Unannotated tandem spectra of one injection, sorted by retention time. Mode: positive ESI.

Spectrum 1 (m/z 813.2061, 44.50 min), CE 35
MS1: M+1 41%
795.279 3
727.015 2
681.342 1
663.215 2
651.228 79
607.283 1
565.218 4
561.204 1
519.207 100
475.261 3
433.262 8
403.292 3
313.205 2
271.121 62

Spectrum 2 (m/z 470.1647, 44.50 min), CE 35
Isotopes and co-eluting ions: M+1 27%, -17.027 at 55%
460.316 4
453.510 3
452.505 86
451.414 40
440.706 3
435.157 3
434.335 5
425.358 4
424.233 4
422.665 5
417.103 5
415.720 3
406.126 5
395.415 3
394.807 3
393.243 2
376.421 3
365.336 3
322.160 3
312.951 100
304.204 10
303.278 22
295.007 4
231.140 4
221.133 4
203.211 3
169.152 10
150.984 9

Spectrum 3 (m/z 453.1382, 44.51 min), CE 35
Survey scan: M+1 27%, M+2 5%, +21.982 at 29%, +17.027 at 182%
436.111 21
435.219 100
434.388 56
425.191 13
417.122 26
416.242 15
414.980 19
409.330 16
407.122 9
398.911 39
393.099 9
392.206 12
389.234 13
387.866 10
370.836 10
364.267 12
313.091 34
294.993 15
290.876 16
290.202 11
289.217 23
270.873 21
253.131 41
245.098 10
230.987 48
207.115 23
169.044 20
150.996 26

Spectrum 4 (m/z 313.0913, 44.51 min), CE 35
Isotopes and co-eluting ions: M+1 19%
295.111 53
169.038 8
151.001 100

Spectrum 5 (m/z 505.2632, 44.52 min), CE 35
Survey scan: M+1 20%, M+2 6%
496.545 20
495.667 19
488.223 11
487.257 100
486.269 5
484.221 12
478.230 8
475.476 18
473.435 7
460.736 7
459.202 11
444.682 20
429.167 8
422.439 31
414.272 7
373.409 14
372.790 18
363.397 9
343.210 70
336.994 7
324.874 16
311.233 11
307.997 19
307.164 8
294.138 5
281.257 7
271.185 6
262.149 11

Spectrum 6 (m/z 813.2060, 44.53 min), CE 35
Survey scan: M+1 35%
795.319 3
727.275 2
681.125 1
651.198 81
607.305 1
565.181 2
519.196 100
475.171 4
433.234 6
403.231 4
313.162 1
271.095 61

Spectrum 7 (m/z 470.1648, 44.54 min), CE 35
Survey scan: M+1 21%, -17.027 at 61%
461.002 7
460.078 2
452.732 65
452.055 34
451.162 28
435.341 4
434.494 5
433.395 5
425.257 3
424.435 6
423.170 5
417.143 5
416.431 4
399.021 6
395.015 5
383.106 2
381.126 3
341.030 4
312.947 100
308.272 3
303.197 24
295.335 4
294.707 7
290.287 2
271.114 4
207.095 3
169.072 11
151.062 6

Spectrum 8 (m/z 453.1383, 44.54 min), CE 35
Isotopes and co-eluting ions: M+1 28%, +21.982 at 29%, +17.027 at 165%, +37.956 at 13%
444.526 15
436.023 26
435.240 100
434.410 63
421.737 16
417.029 26
415.933 24
414.847 10
408.110 10
407.341 8
399.101 34
387.763 21
379.990 10
378.935 9
371.424 18
312.933 35
309.061 9
291.247 7
290.061 8
270.775 15
267.138 11
253.214 28
249.171 18
231.083 53
210.978 14
207.132 30
169.058 21
151.022 33

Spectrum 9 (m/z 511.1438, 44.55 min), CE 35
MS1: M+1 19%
493.129 84
475.303 1
457.196 1
424.361 2
406.264 1
335.245 3
263.178 41
245.107 100
203.123 2
191.078 3

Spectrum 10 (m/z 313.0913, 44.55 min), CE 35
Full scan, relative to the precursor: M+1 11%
295.108 51
169.077 9
150.967 100

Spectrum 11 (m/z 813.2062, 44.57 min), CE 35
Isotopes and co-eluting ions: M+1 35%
727.266 2
681.079 1
651.212 71
565.280 4
561.255 1
519.200 100
501.246 1
475.233 3
433.148 5
403.255 4
313.193 1
271.103 54

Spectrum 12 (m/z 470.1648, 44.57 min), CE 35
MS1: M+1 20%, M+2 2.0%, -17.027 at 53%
461.035 5
460.283 10
452.950 44
452.346 74
451.393 48
435.092 4
434.228 7
433.368 6
426.189 4
425.010 7
423.980 8
417.010 6
409.222 4
406.283 6
384.313 5
376.196 5
323.301 5
313.196 100
308.305 4
303.300 30
294.813 10
289.174 4
270.900 4
249.183 4
231.211 4
203.199 5
169.066 20
151.092 8

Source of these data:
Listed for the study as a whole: Petroselinum crispum, blank sample
Mass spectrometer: LTQ-FT (Thermo Fisher Scientific)
Sample: cultivar: Paramount; organism: Petroselinum crispum; treatment: cultivation shelf grown; tissue: root
Title: LC-MS analysis of parsley
Accession: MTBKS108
